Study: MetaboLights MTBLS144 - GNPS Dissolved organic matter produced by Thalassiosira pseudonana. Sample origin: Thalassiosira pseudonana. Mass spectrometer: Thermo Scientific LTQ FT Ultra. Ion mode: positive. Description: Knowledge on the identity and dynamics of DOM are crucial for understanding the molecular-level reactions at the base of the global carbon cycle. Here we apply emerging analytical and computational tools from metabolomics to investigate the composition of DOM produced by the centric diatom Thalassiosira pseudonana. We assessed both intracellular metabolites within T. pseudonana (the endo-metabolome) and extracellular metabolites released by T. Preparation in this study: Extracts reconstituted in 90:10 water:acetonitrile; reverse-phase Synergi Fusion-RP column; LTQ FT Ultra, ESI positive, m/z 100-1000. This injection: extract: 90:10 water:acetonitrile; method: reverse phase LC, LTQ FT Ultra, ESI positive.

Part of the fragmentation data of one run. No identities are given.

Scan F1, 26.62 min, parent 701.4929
457.281 = 213, 591.400 = 303, 592.480 = 180, 640.277 = 158, 657.387 = 537, 658.452 = 258
665.468 = 795, 666.452 = 190, 683.388 = 999, 684.439 = 162

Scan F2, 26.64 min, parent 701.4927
573.398 = 163, 574.455 = 134, 639.398 = 156, 640.556 = 126, 657.470 = 614, 658.393 = 148
665.352 = 433, 666.450 = 265, 683.433 = 999, 684.584 = 147

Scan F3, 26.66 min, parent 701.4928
457.247 = 336, 574.372 = 241, 591.386 = 334, 639.557 = 167, 657.401 = 793, 658.367 = 288
665.392 = 537, 666.470 = 353, 683.437 = 999, 684.366 = 166

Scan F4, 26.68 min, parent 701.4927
457.136 = 138, 475.289 = 132, 591.441 = 219, 655.354 = 110, 657.398 = 572, 658.411 = 227
665.371 = 376, 666.515 = 278, 683.450 = 999, 684.435 = 166

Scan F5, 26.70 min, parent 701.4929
457.378 = 145, 475.323 = 110, 591.341 = 203, 640.470 = 130, 657.371 = 428, 658.605 = 134
665.429 = 471, 666.417 = 162, 683.392 = 999, 684.446 = 127

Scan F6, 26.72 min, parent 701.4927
457.347 = 200, 591.432 = 315, 639.525 = 177, 640.497 = 174, 657.425 = 606, 658.414 = 354
665.348 = 665, 666.475 = 324, 683.402 = 999, 684.450 = 278

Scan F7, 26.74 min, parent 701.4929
457.207 = 147, 475.294 = 144, 574.432 = 126, 591.399 = 208, 657.334 = 433, 658.424 = 225
665.379 = 548, 666.378 = 237, 683.380 = 999, 684.425 = 150

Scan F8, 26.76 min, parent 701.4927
457.227 = 158, 574.467 = 149, 591.444 = 230, 639.593 = 110, 655.467 = 114, 657.470 = 402
658.444 = 198, 665.462 = 484, 666.600 = 287, 683.387 = 999

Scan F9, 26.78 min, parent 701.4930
457.290 = 309, 591.386 = 261, 639.408 = 188, 655.348 = 157, 657.425 = 497, 658.512 = 253
665.492 = 635, 666.466 = 207, 683.401 = 999, 684.413 = 208

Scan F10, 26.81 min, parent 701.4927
574.396 = 115, 591.478 = 237, 655.359 = 125, 656.515 = 109, 657.505 = 304, 658.438 = 98
665.330 = 372, 666.427 = 261, 683.463 = 999, 684.556 = 132

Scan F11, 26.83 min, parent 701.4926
457.294 = 149, 574.452 = 220, 591.472 = 296, 639.548 = 129, 657.517 = 394, 658.432 = 194
659.345 = 126, 665.362 = 765, 666.380 = 218, 683.422 = 999

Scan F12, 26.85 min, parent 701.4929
574.235 = 225, 591.382 = 217, 592.403 = 158, 617.433 = 156, 657.435 = 502, 658.401 = 217
665.416 = 697, 666.432 = 303, 683.401 = 999, 684.400 = 215

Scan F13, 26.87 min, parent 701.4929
475.281 = 116, 574.483 = 157, 591.478 = 209, 656.386 = 111, 657.475 = 449, 658.452 = 163
665.508 = 455, 666.458 = 174, 683.388 = 999, 684.326 = 110

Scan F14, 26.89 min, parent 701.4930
457.170 = 159, 474.174 = 132, 591.435 = 179, 656.430 = 139, 657.409 = 569, 658.377 = 238
665.380 = 576, 666.397 = 340, 683.440 = 999, 684.535 = 177

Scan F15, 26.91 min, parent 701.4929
475.340 = 186, 591.454 = 211, 592.472 = 143, 640.316 = 148, 656.397 = 145, 657.373 = 662
658.482 = 200, 665.391 = 526, 666.532 = 218, 683.357 = 999

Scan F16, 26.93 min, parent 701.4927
457.310 = 182, 474.299 = 179, 574.293 = 163, 591.403 = 286, 639.436 = 151, 657.417 = 504
665.482 = 475, 666.421 = 365, 683.413 = 999, 684.469 = 128

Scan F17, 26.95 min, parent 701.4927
457.399 = 150, 574.387 = 114, 591.218 = 192, 640.477 = 116, 657.416 = 299, 658.557 = 138
665.372 = 467, 666.394 = 142, 683.353 = 999, 684.336 = 245

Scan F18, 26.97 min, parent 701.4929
457.310 = 190, 474.305 = 158, 475.198 = 144, 574.267 = 147, 591.455 = 203, 657.406 = 453
658.468 = 153, 665.369 = 530, 666.533 = 206, 683.348 = 999

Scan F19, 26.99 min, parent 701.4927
457.268 = 71, 474.328 = 69, 591.371 = 132, 657.461 = 225, 658.539 = 81, 659.564 = 76
665.391 = 283, 666.396 = 93, 683.424 = 543, 701.487 = 999

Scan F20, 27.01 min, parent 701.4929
457.443 = 216, 475.332 = 171, 591.322 = 463, 639.471 = 127, 657.453 = 462, 658.472 = 286
665.318 = 583, 666.430 = 246, 683.499 = 999, 684.507 = 219

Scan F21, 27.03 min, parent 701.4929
475.361 = 95, 574.505 = 118, 575.376 = 110, 591.497 = 211, 657.420 = 360, 658.495 = 167
665.395 = 534, 666.380 = 292, 683.453 = 999, 684.473 = 143

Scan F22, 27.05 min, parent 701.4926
457.242 = 173, 574.377 = 170, 591.411 = 204, 639.527 = 167, 657.461 = 495, 658.424 = 209
665.401 = 596, 666.507 = 229, 683.398 = 999, 684.177 = 261

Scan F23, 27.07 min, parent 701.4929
457.284 = 185, 475.471 = 105, 574.504 = 189, 591.318 = 180, 657.293 = 296, 658.490 = 247
665.323 = 599, 666.405 = 212, 683.301 = 999, 684.424 = 130

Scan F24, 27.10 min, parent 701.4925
457.320 = 281, 574.373 = 165, 591.537 = 276, 592.517 = 172, 639.414 = 201, 657.527 = 611
665.436 = 723, 666.385 = 207, 683.359 = 999, 684.484 = 166

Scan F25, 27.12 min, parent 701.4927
475.142 = 126, 574.464 = 142, 591.425 = 214, 639.457 = 101, 657.425 = 290, 658.593 = 211
665.409 = 547, 666.486 = 181, 683.360 = 999, 684.360 = 114

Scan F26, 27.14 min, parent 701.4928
475.208 = 136, 574.387 = 149, 591.330 = 344, 639.358 = 193, 657.401 = 512, 658.415 = 178
665.412 = 537, 681.209 = 150, 683.326 = 999, 684.437 = 260

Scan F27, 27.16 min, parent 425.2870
230.758 = 250, 281.283 = 494, 288.829 = 916, 299.281 = 559, 312.103 = 322, 312.938 = 682
323.063 = 279, 356.979 = 999, 367.157 = 332, 379.130 = 382

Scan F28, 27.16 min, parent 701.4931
574.321 = 200, 591.485 = 234, 632.856 = 140, 656.367 = 182, 657.366 = 428, 658.462 = 219
665.379 = 562, 666.370 = 271, 683.339 = 999, 684.520 = 146

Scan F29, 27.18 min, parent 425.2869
255.306 = 321, 281.137 = 461, 288.855 = 953, 299.242 = 499, 313.175 = 264, 356.099 = 280
357.058 = 999, 362.179 = 252, 365.291 = 210, 366.167 = 185

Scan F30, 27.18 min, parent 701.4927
457.310 = 149, 574.548 = 234, 591.421 = 291, 592.459 = 145, 655.405 = 174, 657.499 = 489
658.412 = 216, 665.471 = 769, 666.567 = 254, 683.396 = 999

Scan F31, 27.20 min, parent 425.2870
253.112 = 169, 285.183 = 260, 288.846 = 999, 299.137 = 513, 315.114 = 166, 356.128 = 424
356.928 = 615, 358.002 = 172, 365.195 = 206, 367.342 = 184

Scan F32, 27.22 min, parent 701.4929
544.337 = 151, 591.321 = 162, 632.803 = 185, 639.379 = 161, 655.577 = 250, 657.455 = 489
658.390 = 202, 665.388 = 677, 666.434 = 447, 683.375 = 999

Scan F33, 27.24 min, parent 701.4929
457.264 = 271, 591.493 = 263, 639.460 = 210, 655.044 = 266, 657.439 = 486, 658.419 = 245
665.433 = 790, 666.499 = 238, 683.355 = 999, 684.454 = 201

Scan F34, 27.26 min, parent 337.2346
256.191 = 999, 268.865 = 104, 280.040 = 34, 294.746 = 39, 295.273 = 37, 295.874 = 49

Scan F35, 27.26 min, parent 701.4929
457.286 = 137, 475.284 = 105, 574.487 = 104, 591.596 = 114, 639.343 = 148, 657.428 = 341
665.420 = 475, 666.435 = 200, 683.437 = 999, 684.334 = 119

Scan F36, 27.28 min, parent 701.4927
457.326 = 204, 574.414 = 178, 591.338 = 244, 655.398 = 186, 656.360 = 175, 657.544 = 576
665.485 = 722, 666.299 = 212, 683.419 = 999, 684.429 = 256

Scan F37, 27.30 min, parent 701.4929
457.241 = 215, 591.324 = 348, 639.385 = 139, 655.347 = 158, 657.387 = 427, 658.416 = 138
665.329 = 495, 666.305 = 210, 683.302 = 999, 684.580 = 241

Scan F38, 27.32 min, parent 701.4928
457.198 = 237, 474.398 = 148, 475.286 = 200, 591.496 = 329, 657.452 = 615, 658.373 = 227
665.416 = 515, 666.194 = 290, 683.380 = 999, 684.400 = 221

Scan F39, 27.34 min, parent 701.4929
457.356 = 163, 475.261 = 132, 591.451 = 393, 655.494 = 223, 657.553 = 461, 658.330 = 326
665.443 = 544, 666.515 = 198, 683.478 = 999, 684.451 = 452

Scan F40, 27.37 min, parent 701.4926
457.388 = 182, 541.270 = 133, 574.351 = 160, 591.400 = 272, 657.382 = 377, 658.445 = 174
665.469 = 480, 666.505 = 231, 683.321 = 999, 684.450 = 219

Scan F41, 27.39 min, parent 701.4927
457.403 = 193, 591.398 = 318, 632.735 = 111, 637.673 = 120, 657.466 = 425, 658.640 = 115
665.357 = 550, 666.425 = 208, 683.476 = 999, 684.406 = 168

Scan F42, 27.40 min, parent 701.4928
564.776 = 150, 574.551 = 170, 591.386 = 230, 639.620 = 223, 657.502 = 492, 658.561 = 193
665.338 = 571, 666.505 = 201, 683.397 = 999, 684.477 = 204

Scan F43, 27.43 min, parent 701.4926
457.337 = 233, 574.507 = 285, 591.309 = 397, 639.485 = 189, 656.375 = 276, 657.380 = 450
665.458 = 647, 666.618 = 292, 683.389 = 999, 684.563 = 237

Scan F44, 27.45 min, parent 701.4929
457.251 = 164, 574.398 = 214, 591.439 = 298, 632.542 = 132, 655.238 = 190, 657.444 = 429
658.379 = 186, 665.366 = 394, 666.323 = 218, 683.560 = 999

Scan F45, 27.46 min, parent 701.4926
574.341 = 230, 591.537 = 310, 632.784 = 193, 639.454 = 186, 657.366 = 432, 658.525 = 235
659.520 = 127, 665.465 = 480, 666.502 = 177, 683.408 = 999

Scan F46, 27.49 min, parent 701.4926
457.252 = 259, 574.278 = 396, 591.427 = 297, 639.320 = 230, 657.447 = 812, 658.608 = 351
665.449 = 961, 666.547 = 257, 683.408 = 999, 684.389 = 292

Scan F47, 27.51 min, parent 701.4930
457.315 = 225, 475.316 = 199, 574.432 = 307, 591.381 = 279, 655.575 = 208, 657.517 = 531
665.302 = 551, 666.542 = 279, 683.401 = 999, 684.495 = 236

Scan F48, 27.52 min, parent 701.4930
574.444 = 160, 575.265 = 120, 591.434 = 283, 617.484 = 140, 655.550 = 193, 657.415 = 422
658.493 = 130, 665.464 = 642, 666.389 = 295, 683.307 = 999

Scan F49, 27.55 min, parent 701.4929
457.259 = 190, 475.226 = 133, 591.381 = 277, 639.458 = 166, 640.428 = 148, 657.444 = 254
665.330 = 452, 666.422 = 154, 683.417 = 999, 684.408 = 145

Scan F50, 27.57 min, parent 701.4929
457.489 = 143, 475.188 = 120, 591.434 = 214, 639.377 = 146, 657.527 = 530, 658.540 = 290
665.492 = 537, 666.394 = 258, 683.363 = 999, 684.496 = 155

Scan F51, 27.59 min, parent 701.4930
457.310 = 209, 574.357 = 166, 591.387 = 289, 655.478 = 226, 657.397 = 633, 658.337 = 157
665.369 = 999, 666.544 = 318, 683.437 = 996, 684.440 = 173

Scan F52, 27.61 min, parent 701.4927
457.245 = 269, 474.315 = 126, 564.727 = 159, 574.209 = 179, 591.477 = 178, 657.475 = 475
658.421 = 245, 665.447 = 604, 666.282 = 224, 683.421 = 999

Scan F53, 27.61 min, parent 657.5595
186.206 = 999, 355.163 = 43, 384.912 = 44, 519.933 = 40, 520.796 = 72, 521.710 = 43
573.535 = 76, 588.763 = 195, 589.693 = 137, 598.481 = 43

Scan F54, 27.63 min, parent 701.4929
457.246 = 85, 574.315 = 101, 591.410 = 117, 639.370 = 82, 657.469 = 219, 658.487 = 134
665.292 = 326, 666.432 = 183, 683.418 = 354, 701.489 = 999

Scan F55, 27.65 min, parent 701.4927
457.365 = 244, 475.087 = 167, 564.607 = 225, 574.466 = 222, 657.497 = 590, 658.377 = 212
665.332 = 575, 666.571 = 185, 683.417 = 999, 684.402 = 238

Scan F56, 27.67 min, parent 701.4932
457.430 = 228, 591.331 = 201, 639.613 = 132, 655.324 = 105, 656.608 = 97, 657.399 = 328
658.424 = 252, 665.391 = 453, 666.388 = 204, 683.364 = 999

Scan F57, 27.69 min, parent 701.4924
574.389 = 193, 591.283 = 207, 632.768 = 202, 633.481 = 197, 657.491 = 713, 658.240 = 317
665.392 = 699, 666.381 = 191, 683.451 = 999, 684.431 = 221

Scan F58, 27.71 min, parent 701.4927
457.253 = 167, 475.525 = 197, 574.320 = 176, 591.392 = 315, 654.475 = 209, 655.251 = 200
657.393 = 357, 665.414 = 607, 666.489 = 203, 683.398 = 999

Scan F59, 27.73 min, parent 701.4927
457.472 = 213, 591.392 = 250, 655.429 = 155, 656.299 = 143, 657.479 = 405, 658.443 = 306
659.328 = 138, 665.405 = 608, 666.366 = 233, 683.418 = 999

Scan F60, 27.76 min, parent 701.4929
564.716 = 184, 574.526 = 172, 591.493 = 378, 639.512 = 157, 640.402 = 159, 657.393 = 491
665.407 = 495, 666.406 = 161, 683.458 = 999, 684.409 = 242
